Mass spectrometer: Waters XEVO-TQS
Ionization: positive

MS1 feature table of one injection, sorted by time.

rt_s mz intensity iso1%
348 73.611 4.0e6 -
348 115.942 3.7e6 -
350 239.021 7.3e6 -
350 73.931 6.9e6 -
350 381.295 4.7e6 -
350 239.149 4.5e6 -
350 216.801 4.3e6 -
350 199.255 3.8e6 -
350 117.928 2.9e6 -
352 217.249 5.5e6 -
352 239.213 4.8e6 -
352 371.179 4.5e6 -
352 221.860 4.0e6 -
352 199.063 3.8e6 -
354 99.740 1.1e7 -
354 217.313 5.7e6 -
354 221.988 5.3e6 -
354 392.820 4.8e6 -
354 370.987 4.6e6 -
354 100.445 4.5e6 -
354 114.021 4.1e6 -
354 113.957 3.9e6 -
354 195.029 3.6e6 -
354 128.878 3.4e6 -
356 393.012 6.6e6 -
356 171.080 6.5e6 -
356 361.703 6.3e6 -
356 393.396 5.8e6 -
356 392.948 5.6e6 -
356 393.525 5.4e6 -
356 296.906 4.5e6 -
356 199.191 4.4e6 -
356 371.435 4.2e6 -
356 239.085 4.1e6 -
356 370.923 4.0e6 -
356 370.859 4.0e6 -
356 128.814 3.8e6 -
358 99.932 1.2e7 -
358 100.380 7.2e6 -
358 73.675 5.7e6 -
358 222.116 5.0e6 -
358 69.128 3.2e6 -
360 170.759 6.0e6 -
360 193.876 4.9e6 -
360 170.631 4.9e6 -
360 193.748 4.9e6 -
360 227.495 4.0e6 -
362 213.919 2.0e7 -
362 393.332 8.1e6 -
362 393.204 8.1e6 -
362 393.268 7.8e6 -
362 74.187 6.6e6 -
362 182.286 6.5e6 -
362 73.995 6.2e6 -
362 393.460 6.0e6 -
362 362.151 5.0e6 -
362 239.341 4.3e6 -
362 362.984 3.4e6 -
364 362.791 5.3e6 -
364 363.176 4.7e6 -
364 361.959 4.2e6 -
366 361.767 5.9e6 -
366 591.421 5.2e6 -
368 99.868 1.1e7 -
368 360.294 6.5e6 -
368 362.087 5.5e6 -
368 590.525 5.4e6 -
368 331.354 5.2e6 -
368 371.115 4.6e6 -
370 359.398 2.1e7 -
370 233.450 1.9e7 -
370 234.282 1.9e7 -
370 235.371 1.1e7 -
370 359.910 9.5e6 -
370 360.230 8.8e6 -
370 392.884 6.8e6 -
370 362.023 6.6e6 -
370 363.048 6.0e6 -
370 278.465 5.8e6 -
370 234.410 5.0e6 -
370 362.856 4.9e6 -
370 237.420 4.7e6 -
372 233.962 3.1e7 -
372 233.770 3.0e7 -
372 236.011 2.8e7 -
372 233.706 2.7e7 -
372 234.090 2.7e7 -
372 235.691 2.6e7 -
372 235.947 2.6e7 -
372 235.499 2.0e7 -
372 145.849 1.7e7 -
372 235.435 1.7e7 -
372 361.383 1.6e7 -
372 234.346 1.1e7 -
372 360.358 9.7e6 -
372 361.511 9.0e6 -
372 148.090 8.5e6 -
374 343.007 5.8e7 -
374 343.071 5.7e7 -
374 342.751 5.4e7 -
374 343.135 5.3e7 -
374 343.263 4.4e7 -
374 234.026 3.1e7 -
374 233.834 3.0e7 -
374 235.819 3.0e7 -
374 235.883 2.7e7 -
374 233.642 2.5e7 -
374 233.578 2.3e7 -
374 233.514 2.3e7 -
376 329.177 9.0e7 -
376 329.241 8.8e7 -
376 328.792 8.6e7 -
376 328.664 8.1e7 -
376 328.600 7.8e7 -
376 329.305 7.3e7 -
376 328.536 6.8e7 -
376 328.472 6.2e7 -
376 327.448 6.1e7 -
376 329.369 5.4e7 -
380 98.075 6.6e7 -
380 97.883 6.0e7 -
380 97.819 5.8e7 -
380 97.947 5.7e7 -
380 98.139 5.7e7 -
380 97.755 5.6e7 -
380 97.691 5.3e7 -
382 256.053 8.8e7 -
382 256.117 8.8e7 -
382 255.669 8.4e7 -
382 256.182 8.4e7 -
382 255.605 8.3e7 -
382 255.541 7.1e7 -
382 167.365 7.1e7 -
382 255.477 7.0e7 -
382 256.246 6.6e7 -
382 98.011 6.0e7 -
382 166.469 5.9e7 -
382 98.203 5.3e7 -
382 97.627 4.9e7 -
382 138.869 4.7e7 -
382 138.997 4.4e7 -
382 125.420 4.3e7 -
382 139.125 4.2e7 -
382 138.933 4.1e7 -
382 97.563 4.1e7 -
382 98.267 4.1e7 -
382 139.189 4.0e7 -
382 139.061 3.9e7 -
382 138.676 3.9e7 -
382 138.804 3.8e7 -
382 138.740 3.7e7 -
382 97.499 3.7e7 -
382 139.253 3.3e7 -
382 138.612 3.0e7 -
384 126.381 4.8e7 -
388 147.386 8.4e7 -
388 145.465 7.2e7 -
388 144.376 5.9e7 -
388 147.450 3.8e7 -
388 145.977 3.7e7 -
388 145.849 3.4e7 -
388 145.913 3.4e7 -
388 146.105 3.3e7 -
388 146.169 3.3e7 -
388 145.785 3.3e7 -
388 146.041 3.2e7 -
388 145.529 3.2e7 -
388 146.361 3.2e7 -
388 145.657 3.1e7 -
388 145.721 3.1e7 -
388 146.233 2.6e7 -
388 146.297 2.3e7 -
388 139.893 1.7e7 -
388 139.829 1.6e7 -
388 140.021 1.6e7 -
388 139.957 1.5e7 -
388 140.149 1.4e7 -
395 447.050 8.9e7 -
395 446.794 8.9e7 -
395 446.730 7.3e7 -
395 446.666 7.2e7 -
395 446.602 5.7e7 -
395 488.089 3.5e7 -
395 448.202 2.4e7 -
395 448.138 2.3e7 -
395 448.266 2.3e7 -
395 279.553 1.0e7 -
397 279.233 2.8e7 -
399 363.432 6.8e7 -
399 148.090 6.4e7 -
399 147.962 5.8e7 -
399 147.898 5.8e7 -
399 148.026 5.5e7 -
399 147.770 5.4e7 -
399 148.154 5.1e7 -
399 363.496 5.0e7 -
399 147.706 4.9e7 -
399 147.834 4.8e7 -
399 148.218 4.7e7 -
399 147.642 4.7e7 -
